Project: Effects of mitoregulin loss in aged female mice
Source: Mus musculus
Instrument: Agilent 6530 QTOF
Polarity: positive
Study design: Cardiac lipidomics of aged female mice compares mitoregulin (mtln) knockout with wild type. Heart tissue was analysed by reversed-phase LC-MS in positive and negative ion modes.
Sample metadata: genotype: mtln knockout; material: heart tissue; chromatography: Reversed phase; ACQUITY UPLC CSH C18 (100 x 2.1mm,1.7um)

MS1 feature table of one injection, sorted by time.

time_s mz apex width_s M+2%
278 408.382 3.8e3 5 -
278 537.372 3.6e3 7 -
278 384.317 2.9e3 5 -
278 556.457 2.7e3 6 -
278 403.279 1.9e3 6 -
278 526.395 4.0e3 3 -
278 384.786 2.0e3 4 -
278 646.667 1.7e3 16 -
281 721.357 1.1e4 6 21
281 772.464 1.0e4 5 23
281 798.482 4.4e3 5 -
281 867.619 3.1e3 6 -
281 737.330 2.8e3 6 28
281 744.433 6.0e3 5 24
281 565.302 4.2e3 6 -
281 245.175 3.9e3 4 -
281 444.404 3.6e3 5 -
281 115.039 2.4e3 4 -
281 699.379 1.8e3 6 -
281 735.569 1.8e3 4 -
281 598.464 1.7e3 4 -
282 395.256 4.1e3 4 -
282 769.559 2.9e3 5 -
282 133.050 2.6e3 4 -
282 384.775 2.2e3 8 -
283 436.340 1.9e4 4 -
283 256.227 1.8e4 4 -
283 501.462 1.2e4 4 8
283 272.221 7.1e3 4 -
283 361.267 6.9e3 4 -
283 254.211 5.8e3 4 -
283 452.313 4.4e3 4 -
283 278.209 3.4e3 4 -
283 113.131 3.4e3 6 -
283 466.461 2.8e3 4 -
283 279.160 2.7e3 7 -
283 494.348 2.0e3 4 -
283 397.291 1.9e3 12 -
283 478.389 2.1e4 6 7
283 492.405 1.3e4 6 -
